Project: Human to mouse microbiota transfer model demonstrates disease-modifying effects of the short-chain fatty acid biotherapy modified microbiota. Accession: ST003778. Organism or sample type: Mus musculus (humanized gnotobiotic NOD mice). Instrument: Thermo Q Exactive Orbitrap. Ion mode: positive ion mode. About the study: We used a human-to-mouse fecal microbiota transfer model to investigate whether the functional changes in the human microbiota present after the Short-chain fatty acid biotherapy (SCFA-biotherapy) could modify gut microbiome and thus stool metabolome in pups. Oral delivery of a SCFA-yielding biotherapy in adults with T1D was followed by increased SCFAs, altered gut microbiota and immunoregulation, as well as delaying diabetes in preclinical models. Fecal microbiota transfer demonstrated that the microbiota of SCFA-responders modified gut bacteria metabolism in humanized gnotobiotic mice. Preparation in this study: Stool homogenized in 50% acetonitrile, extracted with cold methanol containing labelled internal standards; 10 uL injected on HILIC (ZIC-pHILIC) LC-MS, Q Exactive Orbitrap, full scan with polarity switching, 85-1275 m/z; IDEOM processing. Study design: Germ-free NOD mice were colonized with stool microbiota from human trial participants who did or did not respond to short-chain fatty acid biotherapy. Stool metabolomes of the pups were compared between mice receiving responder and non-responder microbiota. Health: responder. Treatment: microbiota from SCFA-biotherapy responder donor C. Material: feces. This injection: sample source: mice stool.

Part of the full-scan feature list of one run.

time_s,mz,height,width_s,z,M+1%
278,231.171,6.6e6,7,-,-
279,400.139,5.2e6,6,1,20
281,452.313,7.9e6,7,1,23
282,468.308,6.0e6,5,-,-
283,549.291,6.3e6,6,-,-
290,245.187,1.1e7,9,1,12
290,457.368,8.5e6,7,-,-
291,426.322,3.4e7,9,1,27
292,362.254,1.7e7,8,1,20
293,639.325,1.3e7,8,1,31
293,309.207,6.9e6,21,-,-
293,549.291,6.5e6,6,1,46
293,541.267,5.4e6,5,-,-
293,291.196,5.1e6,9,1,22
294,467.251,6.7e6,9,1,27
295,556.299,1.4e7,8,1,32
295,231.171,1.1e7,13,-,-
295,351.155,6.6e6,15,1,23
298,613.283,1.5e7,13,1,30
298,373.234,1.4e7,16,1,22
298,297.145,1.0e7,20,1,18
300,355.187,5.7e6,18,1,26
302,349.152,1.2e7,22,1,19
308,195.123,5.7e6,19,-,-
310,269.175,9.6e6,28,1,20
311,238.072,5.8e6,35,-,-
318,311.161,6.2e6,31,-,-
320,193.123,6.6e6,83,1,13
324,442.377,7.1e6,52,-,-
327,441.373,2.1e7,55,-,-
327,457.368,1.7e7,57,-,-
334,458.372,6.3e6,56,-,-
338,439.358,5.2e6,64,-,-
339,455.353,5.5e6,66,1,37
344,473.363,7.6e6,58,1,31
351,426.322,9.9e6,15,1,28
352,231.171,8.9e6,7,1,11
354,125.036,2.0e7,24,1,4
354,211.133,1.1e7,97,1,16
354,184.061,5.2e6,19,-,-
355,195.123,7.2e6,15,1,9
359,272.113,5.9e6,40,-,-
370,271.061,9.5e7,41,1,18
371,114.092,1.1e7,28,1,9
371,212.096,1.2e7,112,1,9
372,253.071,5.4e6,78,1,13
373,255.066,2.0e8,44,1,16
373,271.082,1.8e8,40,1,13
373,219.087,1.4e7,28,1,9
373,127.039,8.6e6,41,1,11
373,289.111,6.6e6,33,-,-
376,288.108,4.4e7,41,-,-
376,293.064,2.9e7,61,1,15
381,100.076,1.2e8,64,1,7
396,123.056,3.0e7,76,-,-
396,160.097,1.7e7,76,-,-
412,273.098,8.2e6,67,-,-
451,340.260,3.0e7,14,2,40
451,533.327,1.3e7,12,1,35
454,426.322,9.5e6,5,1,29
455,630.299,6.4e6,5,1,40
456,453.344,1.2e8,9,1,28
456,227.176,3.9e7,7,1,13
456,470.371,2.5e7,9,1,32
456,696.539,1.0e7,9,1,44
456,387.249,6.5e6,9,-,-
456,520.338,5.4e6,6,1,27
456,679.512,6.7e7,9,1,42
456,309.087,1.7e7,8,1,24
456,496.341,1.5e7,7,1,28
456,475.326,7.4e6,7,1,23
457,613.283,4.2e7,8,1,29
458,271.082,1.6e8,9,1,13
458,288.108,4.3e7,10,1,12
458,440.278,3.3e7,5,1,19
458,454.295,2.3e7,5,1,22
458,312.108,1.2e7,6,-,-
458,302.306,7.3e6,12,1,22
459,123.056,9.5e7,5,1,6
459,160.097,6.5e7,5,1,9
459,303.134,1.8e7,6,1,22
459,344.280,1.5e7,5,1,21
459,593.334,1.2e7,5,1,35
459,240.124,1.0e7,34,-,-
459,310.148,9.2e6,6,-,-
459,127.039,8.7e6,7,-,-
459,426.263,8.5e6,5,1,26
459,382.149,8.0e6,7,1,26
459,281.150,7.4e6,8,-,-
459,288.290,7.0e6,13,-,-
459,236.093,6.8e6,8,-,-
459,342.154,6.4e6,14,-,-
459,402.286,5.9e6,4,-,-
459,312.143,5.5e6,6,-,-
459,591.318,5.4e6,5,1,46
459,294.098,5.3e6,7,-,-
460,246.171,2.3e7,6,1,16
460,127.051,1.2e7,6,-,-
460,349.152,1.0e7,7,1,22
460,154.098,9.8e6,5,-,-
460,235.120,8.1e6,5,-,-
460,226.108,8.0e6,14,-,-
460,142.087,6.8e6,6,-,-
461,203.140,1.9e7,8,1,12
461,225.124,5.8e6,7,-,-
461,172.097,5.7e6,10,-,-
462,273.098,5.1e7,9,1,12
462,211.134,1.4e7,8,1,13
462,334.165,1.2e7,9,-,-
462,193.123,8.9e6,5,-,-
463,283.108,6.9e6,9,-,-
463,218.093,6.3e6,6,1,19
464,308.173,6.1e6,10,-,-
465,255.146,1.3e7,8,1,11
465,238.119,7.7e6,9,-,-
465,233.150,5.7e6,15,-,-
466,116.071,2.9e7,9,1,6
466,222.088,1.3e7,10,1,9
466,200.092,1.0e7,13,1,10
466,196.098,8.9e6,20,-,-
466,180.066,8.2e6,12,1,12
466,285.144,6.8e6,10,-,-
466,199.108,1.4e7,14,1,11
466,174.149,1.3e7,12,-,-
467,244.119,1.3e7,20,1,9
468,190.108,1.2e7,29,-,-
468,229.155,8.8e6,26,1,14
468,311.161,6.3e6,17,-,-
468,251.103,5.4e6,13,-,-
469,140.082,1.3e7,11,-,-
469,158.082,5.6e6,37,-,-
470,258.109,2.6e7,13,1,13
470,224.103,1.5e7,15,1,10
473,170.093,8.2e6,11,-,-
473,351.168,6.1e6,18,-,-
474,151.062,1.1e7,11,1,7
474,256.130,5.2e6,36,-,-
475,450.161,1.4e7,17,1,24
475,253.119,6.7e6,21,-,-
477,241.071,1.2e7,14,1,15
477,236.103,6.2e6,22,-,-
478,124.040,3.4e8,16,1,6
478,224.059,5.4e6,17,-,-
479,212.104,1.8e7,51,-,-
479,238.108,6.1e6,22,-,-
480,230.103,4.7e7,23,-,-
481,206.082,1.2e7,13,1,13
483,243.134,5.0e7,16,1,12
485,325.139,5.6e6,21,1,25
485,146.060,1.2e8,15,1,10
485,174.055,3.1e7,15,1,11
485,214.048,3.1e7,15,1,11
485,213.124,5.6e6,16,-,-
486,192.066,3.5e8,15,1,11
486,186.124,3.2e7,13,1,9
486,189.124,7.7e6,54,-,-
486,418.161,6.3e6,15,1,21
487,615.404,1.8e7,23,1,37
491,219.134,9.2e6,36,-,-
492,227.103,3.3e7,92,-,-
492,185.093,1.3e7,15,1,10
492,186.077,7.8e6,17,1,11
492,232.155,7.5e6,15,1,15
492,248.092,7.2e6,15,1,14
492,250.108,7.0e6,17,1,8
492,226.071,6.0e6,21,1,10
493,204.087,5.1e6,15,-,-
494,198.077,7.9e6,16,1,15
494,377.146,5.6e6,20,-,-
495,224.092,5.1e6,32,-,-
495,178.090,1.3e8,15,1,7
496,113.071,5.5e6,12,-,-
496,115.087,5.3e6,12,-,-
497,133.097,4.3e7,11,1,6
497,254.103,1.0e7,27,-,-
497,176.092,5.9e6,15,-,-
498,128.082,6.6e6,13,-,-
500,181.108,5.8e6,13,-,-
503,219.087,5.3e6,16,-,-
504,218.103,1.4e7,32,1,11
504,228.087,6.7e6,18,-,-
505,170.082,1.3e7,72,1,10
508,283.141,9.7e6,53,-,-
510,336.156,1.1e7,17,1,19
511,192.089,1.5e7,16,-,-
513,256.083,5.7e6,27,-,-
514,238.072,1.2e7,14,1,12
516,116.071,5.1e7,14,1,6
516,234.099,1.1e7,16,-,-
516,250.119,6.4e6,17,1,13
516,270.097,6.1e6,54,-,-
517,134.081,8.4e6,16,-,-
517,375.192,7.8e6,18,1,29
517,256.118,6.9e6,75,-,-
518,190.050,1.6e7,16,1,11
518,245.060,9.1e6,19,-,-
518,251.102,6.7e6,27,-,-
518,264.134,6.3e6,23,1,14
519,204.124,8.0e6,47,-,-
521,319.129,8.6e6,28,1,25
522,220.119,4.0e7,42,1,10
522,98.060,6.8e6,14,-,-
523,188.092,9.8e6,142,-,-
524,160.134,5.5e7,17,1,8
524,248.114,7.6e6,36,-,-
524,158.093,7.2e6,13,1,8
525,229.119,6.1e7,18,1,10
526,286.141,1.6e7,57,-,-
526,175.083,7.6e6,13,-,-
528,126.055,8.1e6,90,-,-
530,172.097,1.6e7,25,1,11
530,450.161,6.2e6,16,1,20
531,222.116,4.6e7,15,-,-
534,257.113,1.3e7,17,-,-
534,285.157,9.9e6,59,-,-
536,167.046,6.9e6,17,1,10
537,306.145,1.0e7,19,-,-
542,196.098,1.0e7,25,-,-
543,130.159,6.6e6,41,-,-
546,269.125,1.2e7,30,-,-
546,230.049,1.0e7,16,-,-
547,264.098,1.6e7,19,-,-
547,242.114,1.0e7,60,-,-
547,308.197,6.7e6,26,1,21
550,174.077,1.4e7,53,-,-
550,258.145,5.5e6,17,1,13
551,180.102,8.4e7,16,1,11
551,226.129,6.2e6,26,-,-
553,171.077,1.7e7,28,1,9
554,616.188,9.6e6,74,1,37
554,209.104,8.4e6,16,-,-
554,164.092,5.1e6,21,-,-
556,231.085,1.8e7,23,1,8
556,269.113,8.7e6,28,-,-
556,294.155,5.9e6,26,-,-
557,218.139,1.4e7,14,-,-
557,271.129,1.1e7,20,-,-
557,373.234,7.3e6,63,-,-
557,197.093,5.8e6,29,-,-
557,254.139,5.6e6,19,-,-
558,136.062,1.8e7,15,1,12
558,237.085,1.5e7,18,-,-
559,215.103,1.2e8,19,1,10
559,238.119,1.2e7,18,-,-
560,137.046,1.9e8,15,1,6
560,253.094,1.7e7,15,-,-
560,240.098,1.0e7,20,1,14
561,275.075,1.2e7,15,1,10
561,242.103,1.1e7,76,1,12
561,214.108,9.8e6,32,-,-
563,450.161,1.6e7,20,-,-
563,268.118,8.1e6,39,-,-
563,158.082,5.8e6,60,-,-
564,273.145,2.2e7,25,-,-
564,176.092,7.9e6,35,-,-
564,156.066,5.9e6,47,-,-
564,278.089,5.8e6,17,-,-
567,187.072,1.0e7,14,-,-
568,241.155,2.7e7,19,1,14
568,146.081,1.5e7,14,-,-
570,258.109,2.5e7,17,1,10
570,325.151,6.8e6,25,-,-
570,216.135,5.4e6,14,1,12
571,229.155,2.9e8,15,1,11
571,215.139,9.8e6,27,-,-
572,213.124,5.3e6,19,-,-
573,112.039,5.5e6,14,-,-
574,166.073,3.1e7,15,1,7
576,328.161,9.7e6,21,1,15
576,114.066,8.6e6,13,-,-
576,281.150,7.1e6,15,1,20
576,333.116,5.3e6,19,-,-
578,294.181,5.7e6,22,-,-
579,141.066,6.4e7,30,1,7
579,206.103,3.3e7,21,1,10
579,158.118,9.7e6,19,1,13
580,144.066,6.6e6,18,-,-
582,256.082,2.2e7,21,1,13
582,200.104,1.1e7,31,1,9
583,239.114,7.4e6,18,-,-
583,258.134,6.3e6,23,-,-
586,208.118,5.6e6,24,-,-
588,271.141,8.8e7,38,1,12
589,190.108,1.6e7,44,1,10
589,174.113,1.1e7,16,-,-
589,143.082,7.7e6,15,1,10
590,217.119,8.6e6,25,-,-
594,120.081,5.4e7,15,1,9
594,158.093,6.9e6,20,-,-
595,166.087,2.0e8,14,1,10
596,176.114,1.8e7,15,-,-
597,186.088,1.4e7,20,1,9
597,369.166,1.4e7,14,1,21
599,255.134,2.0e7,18,1,14
599,233.150,1.3e7,15,-,-
599,237.124,7.4e6,15,1,16
602,267.134,3.5e7,13,1,13
602,226.039,8.0e6,14,-,-
603,200.092,1.7e7,20,-,-
603,450.161,6.5e6,17,1,26
604,406.150,8.0e6,19,-,-
605,209.012,5.9e6,15,-,-
607,259.129,2.5e7,19,1,13
607,281.112,5.4e6,24,-,-
608,334.093,6.6e6,17,1,24
611,137.046,1.5e8,14,1,7
611,159.028,7.0e6,15,-,-
611,362.107,5.6e6,13,-,-
612,226.108,1.1e7,45,-,-
612,364.137,9.1e6,11,1,25
613,229.102,7.0e6,15,-,-
615,112.051,1.7e8,15,1,5
615,455.189,3.2e7,11,1,23
615,245.150,7.3e6,17,1,16
615,250.080,6.0e6,15,-,-
616,228.098,7.5e7,15,-,-
616,196.098,6.2e6,19,1,15
617,198.088,2.4e7,25,1,10
617,431.178,7.2e6,13,1,20
617,453.160,5.7e6,15,1,27
618,284.136,7.9e6,16,-,-
622,174.022,3.7e7,14,-,-
622,144.102,1.7e7,15,1,8
623,244.118,8.5e6,23,-,-
624,255.146,8.7e6,15,-,-
626,299.124,6.7e6,29,-,-
628,140.071,3.5e7,15,1,10
628,160.074,2.3e7,12,2,16
628,319.139,1.1e7,10,1,15
628,287.124,1.0e7,21,-,-
629,467.251,1.3e7,15,-,-
629,272.113,1.2e7,64,-,-
630,86.096,5.4e6,9,-,-
631,132.102,9.5e7,15,-,-
632,315.167,5.4e7,15,1,14
632,254.114,3.3e7,18,-,-
632,139.119,2.2e7,15,-,-
632,366.166,1.0e7,15,1,21
633,335.182,4.1e7,15,1,17
633,204.123,3.1e7,15,1,10
633,204.067,8.9e6,28,-,-
634,342.199,8.8e6,15,-,-
634,133.105,6.3e6,15,-,-
635,204.087,1.1e9,30,1,9
635,186.077,1.1e8,27,1,8
635,429.148,3.0e7,23,1,17
635,192.139,9.5e6,56,-,-
635,347.095,7.1e6,18,-,-
636,226.069,2.0e8,29,1,9
636,342.140,2.1e7,17,1,14
636,130.050,7.2e6,33,-,-
637,234.099,1.9e7,23,1,13
637,168.066,1.5e7,18,1,10
637,194.085,1.3e7,12,1,10
637,204.072,9.3e6,22,-,-
637,228.051,9.1e6,15,1,15
637,204.107,8.6e6,23,-,-
637,204.054,8.3e6,5,-,-
638,141.066,1.3e7,20,-,-
639,262.129,8.1e6,41,1,13
639,210.088,8.0e6,27,-,-
639,213.078,6.0e6,16,-,-
643,261.095,1.1e7,43,-,-
643,343.162,1.0e7,18,-,-
643,144.066,7.7e6,16,-,-
643,227.140,5.3e6,25,-,-
644,297.145,1.1e7,17,1,19
645,162.076,6.9e6,22,-,-
646,182.082,5.3e7,12,-,-
646,159.077,6.7e6,22,-,-
648,190.050,3.5e7,15,1,11
648,252.025,5.7e6,16,-,-
649,208.061,7.1e8,15,1,11
649,162.055,1.4e8,15,1,11
649,230.043,1.1e8,15,1,11
649,437.096,2.0e7,11,1,21
649,230.114,1.7e7,76,1,11
649,290.124,7.6e6,28,-,-
649,232.119,5.5e6,42,-,-
649,453.235,1.0e7,15,-,-
651,137.046,9.1e7,16,-,-
651,269.088,6.3e7,15,1,11
652,130.087,2.7e7,16,1,7
654,291.070,2.2e7,16,1,10
654,218.103,1.1e7,42,1,11
654,339.155,6.1e6,26,-,-
655,152.057,4.8e7,16,1,6
655,268.105,3.7e7,16,-,-
655,182.093,1.3e7,15,-,-
655,274.140,1.3e7,25,1,13
656,307.141,2.1e7,17,1,13
656,290.087,6.1e6,16,-,-
659,301.151,2.5e7,32,1,14
659,198.077,1.0e7,61,1,13
659,399.176,5.5e6,25,1,35
661,288.108,1.4e7,30,-,-
661,139.119,1.2e7,16,-,-
661,258.109,6.4e6,31,-,-
662,132.102,4.3e7,16,1,7
664,261.109,8.1e6,24,-,-
